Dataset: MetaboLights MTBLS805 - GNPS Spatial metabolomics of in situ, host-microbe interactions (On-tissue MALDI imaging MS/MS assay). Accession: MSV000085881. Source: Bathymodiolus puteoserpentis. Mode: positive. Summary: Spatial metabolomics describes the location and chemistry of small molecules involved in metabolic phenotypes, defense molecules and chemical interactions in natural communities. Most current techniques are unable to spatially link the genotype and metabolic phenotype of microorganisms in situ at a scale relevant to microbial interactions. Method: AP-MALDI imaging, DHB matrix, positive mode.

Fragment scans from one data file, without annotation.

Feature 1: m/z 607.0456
Mass: 100.1369,156.8033,198.9977,238.2737,335.0132,471.0291,472.0329,491.1766,550.3717,607.0448
Int.: 3,3,12,4,79,67,15,4,3,100

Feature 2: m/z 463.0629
Mass: 159.0055,173.0210,233.7964,279.2965,293.1809,313.0313,327.0470,333.7623,352.9859,463.0625
Int.: 27,20,5,5,5,7,40,5,5,100

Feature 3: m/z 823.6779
Mass: 155.1661,236.9387,236.9418,461.6509,513.3622,570.2862,614.7275,627.3551,775.2809,823.6763
Int.: 7,10,8,7,7,9,8,8,8,100

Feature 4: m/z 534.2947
Mass: 104.1077,192.1301,270.3046,341.8254,408.9515,450.5010,474.2292,475.2212,518.7549,534.2942
Int.: 76,5,5,5,5,5,6,41,5,100

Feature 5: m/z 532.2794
Mass: 104.1076,162.9558,212.1668,254.8345,259.0490,356.9952,473.2053,473.2261,523.5846,532.2787
Int.: 71,5,3,3,3,5,45,5,3,100

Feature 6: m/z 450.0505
Mass: 159.0054,160.0087,168.1891,177.0158,229.9924,295.0206,313.0312,314.0342,332.8241,450.0502
Int.: 100,11,6,18,6,31,98,13,6,74

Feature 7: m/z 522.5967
Mass: 104.1077,184.0733,274.9317,283.7740,312.3622,333.0481,423.0152,467.4801,472.3402,522.5956
Int.: 24,23,6,6,6,6,6,6,6,100

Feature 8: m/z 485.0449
Mass: 143.1599,198.9978,213.0134,231.9899,239.7469,335.0131,348.9714,349.0286,350.0323,485.0446
Int.: 7,100,58,7,7,80,8,84,13,87

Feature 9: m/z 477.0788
Mass: 102.0968,173.0210,206.0553,252.8641,282.7397,348.8013,364.3181,392.2852,437.5090,477.0783
Int.: 62,93,96,59,61,58,57,59,56,100

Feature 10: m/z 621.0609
Mass: 198.9977,213.0133,238.1719,335.0129,349.0287,471.0285,485.0442,491.1950,555.7853,621.0602
Int.: 7,5,6,19,15,25,25,5,5,100

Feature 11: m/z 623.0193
Mass: 135.9888,212.9907,214.9715,238.1662,350.9869,444.0018,458.1531,487.0027,549.3969,623.0181
Int.: 7,8,10,12,100,8,7,75,7,68

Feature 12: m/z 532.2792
Mass: 100.0014,104.1077,342.1779,355.9875,396.4724,473.2054,473.2259,487.9281,491.1990,532.2785
Int.: 5,33,4,5,4,25,17,4,5,100

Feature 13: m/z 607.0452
Mass: 198.9977,238.2814,282.1397,335.0130,336.0161,471.0290,535.0228,593.0452,594.4329,607.0446
Int.: 71,11,7,100,7,50,7,7,7,55

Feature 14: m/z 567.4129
Mass: 151.1214,218.0119,281.1356,296.9302,357.2637,390.9988,399.6583,431.0368,557.4116,567.4115
Int.: 12,13,12,13,13,17,13,100,13,12

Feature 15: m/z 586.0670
Mass: 104.1077,146.9821,159.0055,295.0206,313.0312,314.0344,449.0471,450.0504,527.2736,586.0666
Int.: 10,8,100,27,70,8,77,27,7,27

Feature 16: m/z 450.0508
Mass: 159.0054,175.2153,177.0160,227.2563,295.0204,313.0312,314.0343,337.8026,343.0726,450.0496
Int.: 100,6,8,6,26,45,23,7,6,33

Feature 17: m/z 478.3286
Mass: 113.0432,125.0002,163.0156,181.9263,206.0551,272.1345,288.1071,326.7325,419.2548,478.3279
Int.: 3,3,9,2,8,2,2,2,17,100

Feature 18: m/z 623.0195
Mass: 214.9715,238.1578,290.0281,350.9868,487.0023,509.2304,555.3233,590.6947,595.3501,623.0173
Int.: 33,9,7,100,33,8,8,8,8,10

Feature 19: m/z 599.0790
Mass: 159.0055,255.7876,327.0466,442.8372,445.0513,449.0466,463.0622,476.3367,572.0367,599.0786
Int.: 11,5,21,6,5,8,45,5,5,100

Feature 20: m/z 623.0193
Mass: 148.9124,214.9715,238.1415,238.1444,350.9870,352.3566,487.0028,546.1056,558.4191,623.0186
Int.: 8,12,11,11,100,8,88,8,8,87

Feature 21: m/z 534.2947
Mass: 104.1076,291.8250,314.3709,446.6731,474.2083,475.2208,476.2065,490.0415,491.1954,534.2943
Int.: 96,4,4,4,13,33,5,4,4,100

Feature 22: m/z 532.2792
Mass: 104.1076,162.9558,264.7821,279.8238,439.0483,473.2053,473.2265,491.1740,511.1663,532.2789
Int.: 49,14,3,3,3,30,11,4,3,100

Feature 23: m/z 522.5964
Mass: 104.1077,115.9398,184.0732,269.8879,273.1012,429.8900,433.3493,503.0894,510.3635,522.5957
Int.: 30,6,24,6,6,7,6,6,6,100

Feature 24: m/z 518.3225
Mass: 104.1076,146.9821,293.2627,313.2730,448.8295,449.4270,458.2343,459.2471,460.2503,518.3204
Int.: 100,16,3,12,3,3,5,90,9,91

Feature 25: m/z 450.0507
Mass: 159.0054,159.1268,177.0157,301.7352,307.9026,313.0312,314.0346,348.3147,393.6638,413.2953
Int.: 100,6,6,6,8,25,9,6,6,7

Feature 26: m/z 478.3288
Mass: 119.0686,146.9820,202.0919,206.0552,207.7864,214.8097,362.3551,419.2545,471.4167,478.3282
Int.: 4,5,3,12,3,4,4,3,4,100

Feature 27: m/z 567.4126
Mass: 146.9820,159.0054,249.7248,251.0313,295.0208,375.3198,394.4862,431.0362,432.0397,494.5872
Int.: 5,22,6,7,28,5,7,100,10,6

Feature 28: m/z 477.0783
Mass: 104.1077,122.9622,159.0055,173.0211,227.1468,332.8121,338.2111,346.3311,376.7446,477.0780
Int.: 28,25,35,38,25,25,27,25,31,100

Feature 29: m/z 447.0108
Mass: 122.8783,159.0055,174.9792,176.0081,267.7902,289.8984,310.9946,311.0153,312.0235,447.0102
Int.: 8,11,22,15,7,8,100,12,24,67

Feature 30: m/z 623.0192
Mass: 214.9716,238.1443,239.3017,267.7012,350.9871,446.4206,487.0031,537.2391,559.1877,623.0189
Int.: 30,7,5,5,100,5,65,5,5,75

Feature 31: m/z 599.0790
Mass: 159.0055,173.0210,281.2806,313.0310,327.0471,398.9211,449.0465,463.0624,551.5283,599.0790
Int.: 32,12,8,44,55,8,31,100,8,57

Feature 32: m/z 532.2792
Mass: 104.1077,177.9480,256.9465,258.1534,377.3929,447.4414,473.2054,480.1733,516.4196,532.2789
Int.: 7,5,5,5,6,5,31,6,5,100

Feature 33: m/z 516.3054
Mass: 104.1076,146.9821,179.8162,311.2571,457.2312,458.0246,458.2343,491.3197,497.7669,516.3049
Int.: 71,33,4,16,100,4,5,4,4,74

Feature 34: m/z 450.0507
Mass: 105.0022,159.0055,160.0088,177.0159,247.2269,295.0206,302.8391,313.0312,314.0347,450.0502
Int.: 4,100,8,16,4,22,4,58,13,33

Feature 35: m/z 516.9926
Mass: 104.1076,146.9820,184.0732,230.9454,311.2573,380.9763,457.2313,458.2345,500.3354,514.9236
Int.: 66,40,3,4,26,3,100,19,3,3

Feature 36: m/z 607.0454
Mass: 190.9831,198.9978,251.9129,253.9314,296.7297,335.0132,470.0209,471.0289,578.1063,607.0449
Int.: 4,30,4,4,4,73,4,56,4,100

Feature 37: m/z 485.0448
Mass: 197.9896,198.9976,213.0130,270.1953,335.0130,349.0284,435.9570,473.3337,477.9113,485.0441
Int.: 7,29,9,7,39,52,7,7,7,100

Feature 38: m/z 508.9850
Mass: 104.1077,110.1299,159.1965,184.0734,236.9532,305.3271,372.9689,491.1364,504.4500,508.9844
Int.: 14,6,7,12,22,7,51,9,7,100

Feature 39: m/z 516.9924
Mass: 104.1077,105.1110,146.9821,169.0997,230.9455,311.2573,454.1114,457.2314,458.2339,491.1946
Int.: 71,4,28,4,5,16,3,100,23,4

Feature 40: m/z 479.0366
Mass: 106.9128,143.8939,188.0632,229.9889,230.0038,347.3707,361.0437,409.1726,409.8059,419.2549
Int.: 28,27,27,31,29,26,29,31,27,100

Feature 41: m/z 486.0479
Mass: 198.9976,200.0010,213.0134,213.9638,214.9717,335.0129,349.0290,349.9791,350.9870,486.0478
Int.: 26,5,7,7,16,27,28,14,100,22

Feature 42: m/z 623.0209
Mass: 214.9715,238.1772,349.9790,350.9868,456.9195,485.9944,487.0026,488.0058,491.1363,623.0185
Int.: 8,8,6,100,6,9,90,7,6,91

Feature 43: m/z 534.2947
Mass: 104.1077,162.9854,164.0791,209.2324,295.0443,312.2095,370.2513,411.9287,475.2208,534.2943
Int.: 26,3,3,3,3,3,3,3,17,100

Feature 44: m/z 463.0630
Mass: 159.0055,170.8053,173.0211,182.9232,312.0234,313.0312,327.0468,401.8643,404.7350,463.0625
Int.: 77,6,59,6,7,34,64,6,6,100

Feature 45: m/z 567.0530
Mass: 109.0642,210.7848,295.0206,336.7416,339.3003,409.8393,431.0363,491.1383,562.6083,567.0521
Int.: 5,5,16,5,5,5,43,6,5,100

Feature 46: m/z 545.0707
Mass: 104.1077,146.9821,152.9408,273.0389,450.3764,483.2690,485.2627,486.2668,496.3025,545.0703
Int.: 78,24,15,57,15,14,100,20,16,16

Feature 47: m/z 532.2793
Mass: 104.1077,271.0301,293.2863,360.3746,451.8524,473.2055,473.2128,473.3005,491.2342,532.2788
Int.: 53,5,5,5,5,34,5,6,6,100

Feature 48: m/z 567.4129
Mass: 159.0055,235.7364,295.0208,322.3438,325.0866,338.7081,431.0361,462.8333,491.2013,491.2181
Int.: 38,10,42,12,10,11,100,11,10,12

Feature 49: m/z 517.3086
Mass: 104.1077,146.9822,366.9608,380.9762,417.4275,449.1176,457.2316,458.2348,459.2467,517.3084
Int.: 100,33,8,18,6,6,86,24,43,71

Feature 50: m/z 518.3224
Mass: 104.1077,182.0480,234.9602,342.2284,355.8548,455.7596,458.2349,459.2473,460.2505,518.3205
Int.: 47,3,3,3,3,3,5,44,5,100

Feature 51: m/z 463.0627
Mass: 159.0055,173.0209,183.9015,202.0351,313.0311,327.0468,380.7126,400.6884,442.9641,463.0624
Int.: 7,7,4,5,8,28,4,4,4,100

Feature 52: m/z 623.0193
Mass: 213.9637,214.9716,238.1698,238.1724,276.7031,350.9869,351.9904,487.0025,491.1528,623.0188
Int.: 6,14,3,3,3,55,4,59,4,100

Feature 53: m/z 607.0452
Mass: 198.9977,205.8042,216.8128,238.2749,335.0131,441.2234,448.2889,471.0287,546.4821,607.0450
Int.: 4,4,3,5,17,3,3,45,3,100

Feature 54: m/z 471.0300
Mass: 158.1793,197.9898,198.9977,334.0048,335.0131,358.9510,465.6762,466.2688,468.8224,471.0289
Int.: 3,4,82,6,100,3,3,3,4,68

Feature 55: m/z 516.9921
Mass: 104.1075,146.9819,181.0163,311.2572,332.2287,366.9602,380.9760,457.2310,458.2336,516.9919
Int.: 69,45,4,15,5,11,19,100,30,8

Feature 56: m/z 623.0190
Mass: 157.8506,185.7960,214.9713,238.1667,349.9792,350.9868,351.9902,464.2354,481.4496,487.0027
Int.: 7,7,23,12,11,100,9,7,8,46

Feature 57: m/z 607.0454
Mass: 179.9031,189.1938,198.9976,238.2728,335.0128,470.0198,471.0283,517.5939,561.3555,607.0442
Int.: 3,3,18,5,51,4,39,4,3,100

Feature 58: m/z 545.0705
Mass: 104.1077,191.1530,273.0387,293.2055,301.1346,336.7462,373.4022,409.0546,485.2622,545.0699
Int.: 69,13,63,14,15,13,15,16,100,46

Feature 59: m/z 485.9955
Mass: 198.9977,213.0133,214.9716,308.3854,335.0131,336.0166,349.0289,350.9869,404.2328,485.9946
Int.: 12,23,24,6,35,7,39,100,6,7

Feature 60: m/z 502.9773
Mass: 187.7947,216.1774,230.9455,237.2700,268.0115,351.9900,366.9607,367.9641,451.0866,502.9767
Int.: 7,7,14,7,7,7,100,9,8,76

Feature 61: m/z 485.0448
Mass: 198.9977,212.0055,213.0132,251.2843,335.0130,348.9717,349.0288,387.1177,410.7240,485.0445
Int.: 22,7,12,6,26,7,64,6,6,100

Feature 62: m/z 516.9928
Mass: 104.1077,146.9821,230.9454,274.7852,311.2573,312.2609,355.3482,366.9607,457.2318,458.2350
Int.: 60,39,6,4,20,6,4,5,100,23

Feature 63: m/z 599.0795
Mass: 159.0055,309.0364,327.0468,382.6983,401.6941,439.1975,449.0471,463.0625,503.8659,599.0788
Int.: 20,12,23,7,7,7,11,28,7,100

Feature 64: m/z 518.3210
Mass: 104.1077,146.9824,225.1999,265.1107,307.7393,313.2735,458.2346,459.2475,505.1283,518.3208
Int.: 29,2,1,1,1,1,2,21,1,100

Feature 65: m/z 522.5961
Mass: 104.1076,150.1234,184.0733,248.0819,417.8390,461.5664,476.0623,493.9088,504.3432,522.5955
Int.: 33,6,100,6,7,6,7,6,7,24

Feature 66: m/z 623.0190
Mass: 140.0686,238.1490,350.9871,487.0025,491.1169,510.4778,539.8531,540.8810,544.4099,623.0184
Int.: 8,6,39,82,7,6,7,8,7,100

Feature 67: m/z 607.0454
Mass: 197.9899,198.9978,201.1662,335.0130,471.0287,515.8983,561.0540,571.9288,593.7178,607.0446
Int.: 7,70,6,100,50,6,7,6,7,33

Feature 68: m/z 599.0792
Mass: 159.0054,173.0210,308.6721,313.0310,327.0470,333.2353,449.0468,462.0553,463.0622,599.0787
Int.: 25,11,6,12,43,6,8,7,46,100

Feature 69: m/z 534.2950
Mass: 104.1077,125.1588,180.2173,208.9185,269.8537,420.3671,437.3298,475.2211,487.7209,534.2943
Int.: 38,4,4,4,4,4,4,6,4,100

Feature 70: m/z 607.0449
Mass: 197.9897,198.9975,238.2867,293.3609,335.0129,471.0283,472.0312,526.7739,571.9935,607.0439
Int.: 16,38,7,5,100,80,5,4,5,33

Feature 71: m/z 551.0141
Mass: 104.1076,184.0732,323.7625,331.2098,342.1255,344.1376,471.7420,477.5280,520.1617,532.3747
Int.: 40,100,6,6,6,6,6,6,6,6

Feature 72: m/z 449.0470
Mass: 159.0054,162.1077,290.2079,295.0205,312.0235,313.0310,315.3726,326.1965,375.2208,449.0470
Int.: 93,6,7,23,7,100,6,7,7,86

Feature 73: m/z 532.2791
Mass: 104.1076,162.9557,219.9717,293.2121,293.3068,461.0518,473.2052,473.2257,515.4013,532.2784
Int.: 57,6,4,4,4,4,31,13,5,100

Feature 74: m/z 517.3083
Mass: 104.1076,146.9821,230.9452,380.9763,457.2312,458.2346,459.2469,502.8922,514.2853,517.3075
Int.: 94,54,21,10,100,33,66,7,6,29

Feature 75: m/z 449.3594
Mass: 159.0053,177.0157,254.8058,259.2004,295.0204,301.8273,313.0309,385.7211,396.7857,449.3589
Int.: 100,9,8,7,13,8,68,7,8,9

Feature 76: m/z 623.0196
Mass: 202.9237,214.9716,238.1499,350.9868,487.0031,488.0063,558.5370,596.7689,619.6744,623.0185
Int.: 7,30,7,68,49,7,7,7,7,100

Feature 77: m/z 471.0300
Mass: 159.0054,197.9898,198.9977,262.9852,305.0468,334.0050,335.0129,336.0166,358.1864,471.0287
Int.: 2,3,100,2,2,3,78,7,2,37

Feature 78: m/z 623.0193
Mass: 198.9978,214.9715,291.9118,350.9867,435.8561,445.0571,472.3192,487.0026,579.8503,623.0183
Int.: 4,17,4,100,4,5,4,72,4,56

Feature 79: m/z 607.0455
Mass: 198.9977,238.2643,281.9359,335.0132,380.6731,470.0204,471.0292,518.0419,541.9683,607.0452
Int.: 11,4,3,39,3,3,66,3,3,100

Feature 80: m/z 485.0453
Mass: 197.9902,198.9979,213.0133,213.9639,288.8647,327.7011,335.0134,349.0291,350.0317,485.0446
Int.: 6,46,26,7,6,6,43,100,6,88

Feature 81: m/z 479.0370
Mass: 161.2094,206.0551,229.9202,253.2191,278.2482,324.1890,391.0235,432.4489,444.9890,448.8823
Int.: 61,100,63,64,64,67,64,60,63,61

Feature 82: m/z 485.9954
Mass: 198.9978,213.0134,213.9638,214.9716,311.8717,335.0132,349.0285,350.0324,350.9870,376.8215
Int.: 49,40,34,39,8,32,31,8,100,7

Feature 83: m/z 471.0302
Mass: 197.9899,198.9977,334.0055,335.0131,336.0165,471.0288
Int.: 2,41,2,100,7,87

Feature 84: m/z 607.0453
Mass: 198.9979,238.2557,335.0130,336.0163,470.0210,471.0289,472.0318,491.0711,563.6801,607.0448
Int.: 19,5,100,6,7,67,4,4,4,85

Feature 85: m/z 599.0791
Mass: 159.0054,173.0210,176.0082,295.0205,313.0312,326.0387,327.0469,449.0465,463.0630,599.0784
Int.: 61,26,7,12,23,8,26,22,43,100

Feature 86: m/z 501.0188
Mass: 214.9715,350.9870,363.7322,365.0024,366.2217,376.2083,378.2656,440.8222,499.2563,501.0182
Int.: 13,31,6,53,6,6,6,7,6,100

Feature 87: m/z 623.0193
Mass: 198.9977,214.9715,265.8018,350.9868,487.0025,534.2173,546.0090,592.6919,593.3755,623.0177
Int.: 7,39,7,100,80,7,7,7,7,39

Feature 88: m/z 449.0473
Mass: 159.0056,198.0539,200.1183,214.1423,250.3015,259.2173,272.6977,313.0313,401.9838,449.0472
Int.: 12,6,7,6,6,6,7,31,7,100

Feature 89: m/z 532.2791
Mass: 104.1076,162.9559,298.3185,306.2484,314.2223,463.3500,473.2054,473.2262,491.1377,532.2786
Int.: 69,8,7,7,6,8,65,9,7,100

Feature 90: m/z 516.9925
Mass: 104.1077,146.9822,197.8718,311.2574,330.2129,343.9651,392.9746,394.9575,457.2315,458.2351
Int.: 80,39,5,12,6,6,5,5,100,26

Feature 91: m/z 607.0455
Mass: 197.9899,198.9976,238.2652,282.8570,335.0130,471.0288,498.0228,505.4427,593.3077,607.0446
Int.: 8,32,7,6,60,54,6,6,6,100

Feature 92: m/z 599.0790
Mass: 159.0055,173.0208,291.8590,295.0204,327.0469,423.7191,449.0465,463.0627,567.6641,599.0784
Int.: 6,4,4,5,5,5,15,36,4,100

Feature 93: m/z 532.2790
Mass: 104.1076,300.8125,321.1816,361.8440,422.2961,470.1673,473.2052,473.2256,515.4370,532.2785
Int.: 47,5,6,5,5,5,23,6,7,100

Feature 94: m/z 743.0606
Mass: 373.4605,405.0038,438.3685,471.0282,488.2680,491.1824,520.6807,607.0438,673.1284,743.0601
Int.: 9,7,8,11,7,8,7,37,7,100

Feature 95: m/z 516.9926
Mass: 104.1077,146.9822,230.9455,244.9611,311.1767,311.2573,333.9759,366.9613,380.9763,457.2316
Int.: 64,21,5,5,5,16,5,5,7,100

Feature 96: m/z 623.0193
Mass: 214.9718,238.1445,238.1475,251.1921,315.9530,350.9870,487.0027,537.1696,554.8547,623.0186
Int.: 8,7,6,6,6,100,63,6,6,57

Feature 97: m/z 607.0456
Mass: 197.9899,198.9976,335.0131,358.8043,372.7292,405.2519,438.8831,471.0287,472.0321,607.0447
Int.: 19,55,85,6,6,6,6,70,11,100

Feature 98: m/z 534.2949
Mass: 104.1076,187.7849,249.8146,351.6790,403.9539,445.1330,471.0313,475.2206,492.8199,534.2941
Int.: 30,6,6,6,6,6,8,29,8,100

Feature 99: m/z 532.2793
Mass: 104.1076,178.0381,229.9483,293.8127,356.9392,381.3343,386.1621,451.9059,473.2055,532.2786
Int.: 50,5,4,4,4,4,4,4,28,100

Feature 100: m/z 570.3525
Mass: 104.1076,146.9819,211.0770,363.1953,442.3216,456.7180,490.1502,511.2783,559.1124,570.3516
Int.: 24,8,7,8,7,8,7,66,7,100

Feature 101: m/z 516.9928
Mass: 104.1076,146.9820,174.9415,217.8399,311.2574,380.9761,457.2312,458.2346,484.2323,516.9921
Int.: 55,29,5,5,5,16,100,24,4,22

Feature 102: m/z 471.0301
Mass: 197.9899,198.9977,335.0131,336.0166,471.0287
Int.: 7,72,100,6,44

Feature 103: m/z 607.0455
Mass: 197.9898,198.9977,238.2690,335.0131,470.0210,471.0288,472.0323,486.4594,489.0749,607.0449
Int.: 21,65,6,100,8,88,5,5,5,94

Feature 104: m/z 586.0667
Mass: 104.1078,159.0055,295.0210,313.0313,436.7549,449.0471,450.0508,491.1987,513.9687,586.0665
Int.: 12,18,11,44,12,94,19,12,11,100

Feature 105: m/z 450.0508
Mass: 159.0055,160.0088,171.1525,177.0158,238.9751,295.0207,313.0312,314.0345,360.2122,450.0505
Int.: 100,9,6,19,6,29,69,9,6,35

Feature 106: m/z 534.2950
Mass: 104.1076,257.2333,313.3840,349.9794,405.3330,474.2085,475.2211,476.2235,521.7012,534.2943
Int.: 93,4,3,3,4,6,41,4,3,100

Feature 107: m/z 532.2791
Mass: 104.1076,162.9558,245.2031,319.3148,403.6503,468.0103,473.2052,473.2262,515.0938,532.2784
Int.: 55,4,4,4,4,4,53,7,4,100

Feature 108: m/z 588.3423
Mass: 104.1077,200.1442,261.1795,355.7364,394.3009,396.9771,403.4385,491.1617,549.1767,588.3416
Int.: 15,7,7,7,7,7,7,8,7,100

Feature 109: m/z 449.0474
Mass: 133.1148,159.0054,176.0081,180.1593,224.0564,295.0208,302.2349,313.0314,341.1887,449.0468
Int.: 5,35,5,5,5,6,5,34,5,100

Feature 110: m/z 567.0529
Mass: 103.0965,189.9017,295.0205,321.3827,327.8537,365.9635,402.4097,431.0366,491.2918,567.0522
Int.: 6,6,12,6,7,6,6,54,6,100

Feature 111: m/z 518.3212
Mass: 104.1076,130.8471,146.9821,173.8640,392.8554,458.2348,459.2470,474.7834,506.5854,518.3202
Int.: 99,7,28,7,8,10,100,7,7,74

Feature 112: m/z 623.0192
Mass: 238.1577,238.1604,257.1464,350.9869,359.9703,392.1311,470.7566,479.4176,487.0031,623.0185
Int.: 3,3,3,30,4,3,3,3,27,100

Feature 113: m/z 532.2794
Mass: 104.1076,153.8041,205.1795,349.2343,368.9319,448.4843,472.7770,473.2049,473.2262,532.2784
Int.: 100,7,7,9,7,7,7,66,13,50

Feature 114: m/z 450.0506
Mass: 159.0054,160.0086,177.0159,264.1581,266.1429,282.7036,295.0205,296.0241,313.0310,385.7384
Int.: 100,5,26,5,5,5,18,7,52,5

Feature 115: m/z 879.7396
Mass: 179.9783,236.9547,236.9576,310.1921,362.9439,412.3153,563.9623,565.0615,694.2164,879.7396
Int.: 8,12,13,8,8,7,7,7,7,100

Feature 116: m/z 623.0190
Mass: 119.8504,154.0998,214.9716,238.1573,303.3159,350.9869,487.0026,572.1776,599.2765,623.0183
Int.: 4,4,18,6,4,49,67,5,5,100

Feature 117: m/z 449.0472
Mass: 159.0054,159.9891,177.0159,295.0209,312.0229,313.0310,316.1140,339.4037,428.2512,449.0471
Int.: 100,6,13,30,12,64,6,6,6,77

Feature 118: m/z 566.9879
Mass: 159.0055,247.7724,255.0821,295.0208,358.9464,372.3986,396.7941,431.0364,482.7027,558.4328
Int.: 8,6,6,29,6,6,6,100,6,6
